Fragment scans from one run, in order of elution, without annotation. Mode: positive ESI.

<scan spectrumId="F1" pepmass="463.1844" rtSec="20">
<moz>85.0289 97.0288 109.0764 118.0866 123.0551 126.1025 127.0388 145.0496 163.0604 170.0929 197.1404 241.1297 242.1330</moz>
<height>4 3 5 6 11 4 19 14 6 13 4 100 14</height>
</scan>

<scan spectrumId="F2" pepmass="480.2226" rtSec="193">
<moz>181.0495 225.0765 226.0784 480.2266</moz>
<height>14 100 12 6</height>
</scan>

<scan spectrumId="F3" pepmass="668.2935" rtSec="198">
<moz>251.0920 252.0966 590.2825 609.2192 621.9647 622.0301 623.0353 668.2936</moz>
<height>77 10 3 5 4 100 12 29</height>
</scan>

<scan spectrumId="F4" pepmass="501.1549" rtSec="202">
<moz>133.0431 134.0463 135.0416 147.0434 175.0394 176.0417 207.0647 208.0682 221.0810 295.0917 501.1548</moz>
<height>88 6 4 8 27 4 100 11 7 4 28</height>
</scan>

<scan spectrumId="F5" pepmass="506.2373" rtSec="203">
<moz>133.0447 134.0464 135.0378 175.0352 177.0528 207.0654 208.0634 221.0804 222.0868 224.0918 337.1024 447.1617 503.1512</moz>
<height>9 6 13 10 5 16 7 100 5 6 5 6 7</height>
</scan>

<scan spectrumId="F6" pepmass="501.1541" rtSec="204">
<moz>133.0427 134.0458 135.0393 147.0442 175.0391 176.0423 207.0652 208.0690 221.0827 295.0977 351.1068 501.1540</moz>
<height>96 6 5 7 36 4 100 13 6 7 6 20</height>
</scan>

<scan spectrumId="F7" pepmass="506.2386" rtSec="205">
<moz>133.0412 135.0373 175.0411 177.0538 207.0669 208.0683 209.0695 221.0807 222.0854 506.2395</moz>
<height>4 8 4 11 7 5 5 100 13 6</height>
</scan>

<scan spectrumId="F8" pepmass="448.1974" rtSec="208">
<moz>151.0392 194.0571 195.0652 196.0688 359.1113 371.1155 389.1247 390.1276</moz>
<height>34 4 100 14 7 4 46 15</height>
</scan>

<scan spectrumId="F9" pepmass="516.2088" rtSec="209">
<moz>135.0439 136.0608 148.0618 149.0626 160.0641 202.1080 203.1099 220.1202 221.1221 279.0850 516.2090</moz>
<height>13 2 31 3 2 11 2 29 5 1 100</height>
</scan>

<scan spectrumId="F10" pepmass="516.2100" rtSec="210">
<moz>135.0437 136.0491 148.0614 149.0617 160.0602 202.1099 203.1145 220.1195 221.1248 279.0827 516.2093</moz>
<height>25 2 55 5 3 10 4 32 4 2 100</height>
</scan>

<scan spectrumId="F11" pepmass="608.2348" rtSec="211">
<moz>148.0623 149.0678 220.1188 326.1600 382.1722 502.1916 503.1964 504.1934 608.2365</moz>
<height>12 3 10 4 7 67 22 3 100</height>
</scan>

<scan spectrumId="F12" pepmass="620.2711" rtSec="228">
<moz>381.1334 382.1371 393.9716 413.9789 415.9721 455.9871 475.9926 477.9893 540.0061 541.0094 558.0159 561.1971 562.2009 620.2709</moz>
<height>72 16 18 13 13 18 22 38 100 11 35 40 13 14</height>
</scan>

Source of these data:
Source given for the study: food metagenome
Instrument: maXis
Study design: A test dataset of diverse food samples (plant, meat, dairy, fish, processed foods) analysed by untargeted LC-MS/MS for a food ontology and metabolomics workshop. Each run is a different food item; no experimental intervention is designed.
Preparation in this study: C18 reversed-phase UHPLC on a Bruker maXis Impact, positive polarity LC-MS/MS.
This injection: setting: food; method: maXis Impact C18 RP-UHPLC positive mode; material: salmon
Project: GFOP CMI workshop test data
